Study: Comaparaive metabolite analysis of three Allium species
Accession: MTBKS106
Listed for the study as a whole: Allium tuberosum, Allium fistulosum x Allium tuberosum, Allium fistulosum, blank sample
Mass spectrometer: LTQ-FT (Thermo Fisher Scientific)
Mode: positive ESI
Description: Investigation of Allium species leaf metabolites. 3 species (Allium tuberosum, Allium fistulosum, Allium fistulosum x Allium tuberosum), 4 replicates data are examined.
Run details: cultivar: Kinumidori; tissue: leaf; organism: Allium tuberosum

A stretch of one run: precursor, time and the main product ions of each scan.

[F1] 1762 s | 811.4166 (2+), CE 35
680.066|774,722.659|220,736.332|999,736.955|689,737.628|274,788.158|370,793.632|138,801.829|139,1164.482|281,1165.453|170

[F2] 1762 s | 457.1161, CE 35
174.984|87,242.997|115,260.844|602,320.822|999,366.963|143,371.220|132,396.962|414,412.307|117,413.107|487,439.083|80

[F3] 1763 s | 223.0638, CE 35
207.067|999,209.108|65

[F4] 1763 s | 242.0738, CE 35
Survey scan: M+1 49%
95.970|346,133.179|203,159.166|363,170.131|280,198.191|466,200.863|423,203.784|999,210.084|235,219.054|803,233.282|275

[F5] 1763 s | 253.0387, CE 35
145.092|89,163.015|999,197.144|55,207.101|103,211.154|72,212.096|105,217.116|91,225.146|69,235.195|263,236.922|122

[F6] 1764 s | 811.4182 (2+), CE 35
666.088|125,679.854|269,680.495|260,722.667|123,736.603|999,737.467|184,788.107|178,1065.587|81,1164.513|169,1165.580|93

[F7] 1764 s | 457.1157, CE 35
243.008|116,260.835|582,320.946|999,367.053|175,371.111|204,397.005|426,413.058|527,439.098|259,440.997|171,441.938|95

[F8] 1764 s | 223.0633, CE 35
207.056|999,209.072|73

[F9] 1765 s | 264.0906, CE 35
180.052|28,217.956|31,220.140|25,221.954|29,223.059|30,235.839|45,246.143|55,248.965|999,251.065|57,254.795|28

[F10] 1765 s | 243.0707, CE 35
127.135|48,185.050|47,196.912|80,199.005|999,200.235|82,202.102|313,215.222|41,225.065|260,234.242|98,235.051|75

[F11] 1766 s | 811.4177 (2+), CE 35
666.156|132,679.855|297,680.565|298,736.604|999,737.500|215,788.119|192,793.232|76,801.814|71,1164.580|148,1165.565|118

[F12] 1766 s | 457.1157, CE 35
242.994|135,260.912|639,320.852|999,367.044|202,371.186|242,396.947|336,413.210|511,438.397|137,439.320|253,441.032|245

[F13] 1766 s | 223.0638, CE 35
207.063|999,209.076|74

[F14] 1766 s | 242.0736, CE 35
186.132|256,193.146|242,196.157|870,200.077|250,201.036|487,203.908|495,212.246|307,212.897|347,224.201|999,227.121|729

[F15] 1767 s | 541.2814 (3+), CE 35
482.132|23,491.320|242,497.569|46,509.590|163,525.764|78,582.861|39,626.317|30,680.083|77,736.333|999,736.947|784

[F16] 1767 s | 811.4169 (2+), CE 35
665.817|117,679.906|474,680.597|423,722.679|212,736.314|870,737.026|999,788.146|287,801.717|127,1164.561|217,1165.612|142

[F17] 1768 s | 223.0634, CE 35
207.112|999,209.025|77

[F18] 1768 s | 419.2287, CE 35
127.074|399,289.040|217,317.082|267,373.977|432,378.009|245,382.273|716,396.049|999,397.365|269,407.208|409,408.036|995

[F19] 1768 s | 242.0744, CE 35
87.966|245,160.083|198,182.133|223,196.124|250,200.198|230,201.106|999,204.121|355,206.072|256,211.008|260,224.177|574

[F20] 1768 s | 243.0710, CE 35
102.104|135,145.186|222,183.213|145,199.111|999,202.247|266,207.147|199,213.203|310,215.243|111,221.983|190,225.256|399

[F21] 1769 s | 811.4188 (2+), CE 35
666.122|129,679.835|218,680.539|341,722.934|71,736.589|999,737.558|215,788.049|140,1065.516|71,1164.497|160,1165.529|109

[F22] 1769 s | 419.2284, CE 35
127.131|446,187.089|243,373.923|253,378.089|274,382.276|322,396.148|999,403.863|230,407.435|500,408.137|512,410.762|546

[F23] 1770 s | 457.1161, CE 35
175.015|124,216.974|105,242.991|207,260.917|775,320.873|999,366.989|119,371.183|105,396.903|295,412.395|128,413.073|607

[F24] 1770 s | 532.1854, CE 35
316.721|156,317.915|294,439.873|150,441.962|278,485.085|200,486.062|419,501.060|129,513.265|128,514.036|999,516.111|335

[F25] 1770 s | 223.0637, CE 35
207.060|999,208.981|71

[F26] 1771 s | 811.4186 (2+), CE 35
666.071|102,680.090|440,681.044|81,722.626|105,736.600|999,737.555|151,788.169|185,793.244|82,1164.537|140,1165.518|107

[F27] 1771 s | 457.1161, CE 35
174.966|122,217.009|144,231.015|100,243.016|213,260.900|807,321.042|999,366.921|123,396.998|370,412.239|147,413.128|668

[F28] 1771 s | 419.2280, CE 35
127.019|518,288.290|314,368.041|297,373.984|322,378.231|271,382.204|545,396.094|999,400.988|288,406.874|646,407.984|591

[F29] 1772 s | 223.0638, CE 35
207.076|999,208.973|71

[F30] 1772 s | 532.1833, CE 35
316.858|222,317.918|246,442.102|241,485.069|217,486.030|509,499.131|150,501.113|156,513.354|190,514.031|999,516.051|560

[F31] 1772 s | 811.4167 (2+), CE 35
666.047|115,679.871|235,680.610|279,723.074|77,736.628|999,737.563|149,788.165|153,1164.546|154,1165.552|84,1221.492|75

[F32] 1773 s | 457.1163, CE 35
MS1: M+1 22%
174.955|134,217.036|130,230.926|100,242.959|215,260.842|766,320.867|999,366.920|110,371.091|115,397.056|300,413.036|649

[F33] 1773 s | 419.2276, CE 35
288.102|103,317.108|96,374.375|123,378.150|999,382.448|107,396.158|231,400.351|185,401.202|228,406.342|241,407.765|189

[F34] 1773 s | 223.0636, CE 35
207.047|999,209.011|75

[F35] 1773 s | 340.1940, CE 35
219.181|999,325.034|21

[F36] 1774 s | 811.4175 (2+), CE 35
666.083|119,680.121|436,722.620|104,736.586|999,737.528|139,787.841|103,788.617|119,793.180|75,1164.536|139,1165.529|83

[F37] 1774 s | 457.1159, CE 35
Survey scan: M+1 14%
174.949|128,217.007|125,230.969|98,242.973|191,260.843|736,320.837|999,366.986|108,371.144|98,396.935|301,413.052|672

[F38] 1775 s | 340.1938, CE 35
219.138|999,325.047|16

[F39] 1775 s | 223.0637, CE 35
207.086|999,208.968|67

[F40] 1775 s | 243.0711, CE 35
155.032|66,197.170|141,199.039|999,201.976|359,207.227|84,215.085|81,221.763|47,225.140|332,233.983|125,236.145|50

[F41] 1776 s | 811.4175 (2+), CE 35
666.133|134,679.772|295,680.424|244,681.093|90,722.595|125,736.582|999,737.523|203,788.126|172,1164.558|188,1165.575|100

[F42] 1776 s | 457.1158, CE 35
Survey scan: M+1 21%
175.076|144,217.063|126,230.958|95,243.060|172,260.952|752,320.889|999,367.075|125,371.087|99,397.048|296,412.984|604

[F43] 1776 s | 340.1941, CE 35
219.181|999,324.993|29

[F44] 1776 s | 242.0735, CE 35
181.212|235,197.223|371,198.163|960,200.044|203,201.079|579,203.062|434,219.150|310,223.998|999,225.089|368,228.809|272

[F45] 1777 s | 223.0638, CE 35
207.084|999,209.055|70

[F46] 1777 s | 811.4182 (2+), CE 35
666.562|138,680.057|792,681.014|238,722.593|174,736.274|881,737.036|999,788.221|277,793.647|144,1164.568|287,1165.584|198

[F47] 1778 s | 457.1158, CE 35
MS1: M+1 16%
175.059|113,217.027|101,231.013|108,243.061|183,260.954|699,276.939|97,320.902|999,366.909|120,396.875|337,413.135|646

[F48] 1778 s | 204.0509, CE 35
107.030|171,121.074|225,133.167|335,147.149|999,163.154|171,166.054|173,176.071|697,176.993|296,185.953|225,189.071|164

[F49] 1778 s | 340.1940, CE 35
219.200|999,252.124|23,294.129|28,299.090|22,309.024|15,321.332|24,322.222|32,323.959|67,324.974|278

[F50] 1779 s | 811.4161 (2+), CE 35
666.063|102,680.109|526,680.982|107,722.618|112,736.576|999,737.477|182,788.065|174,793.226|91,1164.583|161,1165.544|108

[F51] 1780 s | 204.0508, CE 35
94.996|206,133.160|440,137.876|156,147.055|783,163.010|152,168.124|214,175.923|999,176.911|468,184.881|161,195.068|157

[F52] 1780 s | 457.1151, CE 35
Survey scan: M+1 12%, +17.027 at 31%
217.015|157,242.994|234,260.806|783,320.839|999,336.102|180,371.101|292,396.868|374,413.085|814,439.312|139,441.866|832

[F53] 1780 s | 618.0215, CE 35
294.972|17,313.023|18,334.954|94,366.935|16,383.830|23,384.929|29,399.919|29,440.825|418,453.824|13,455.794|999

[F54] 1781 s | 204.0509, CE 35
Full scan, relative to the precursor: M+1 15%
133.109|215,147.160|287,148.115|155,161.031|195,162.924|162,173.975|238,175.900|999,177.064|594,183.182|147,194.129|152

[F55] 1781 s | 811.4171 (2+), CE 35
666.077|128,679.790|295,680.544|299,722.643|177,736.579|999,737.600|219,788.141|185,1065.498|68,1164.545|194,1165.536|105

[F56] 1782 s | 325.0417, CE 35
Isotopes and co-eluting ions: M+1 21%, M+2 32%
212.086|33,268.203|999,269.272|93,307.230|10,309.177|11

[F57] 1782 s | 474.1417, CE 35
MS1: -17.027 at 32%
301.837|33,309.978|52,311.733|33,395.341|23,427.904|157,429.137|33,430.256|29,432.961|999,455.255|46,456.096|35

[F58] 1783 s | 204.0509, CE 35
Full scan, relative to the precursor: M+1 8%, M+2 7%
119.075|242,133.118|491,147.145|509,159.135|275,161.182|818,163.056|418,176.056|999,176.995|457,178.966|221,182.974|297

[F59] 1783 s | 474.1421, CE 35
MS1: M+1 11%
301.910|27,347.091|20,369.265|17,427.980|202,431.396|17,432.954|999,444.659|17,455.048|52,456.014|31,456.651|19

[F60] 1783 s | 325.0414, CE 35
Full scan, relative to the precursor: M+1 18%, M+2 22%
212.142|33,268.178|999,269.223|128,282.158|14
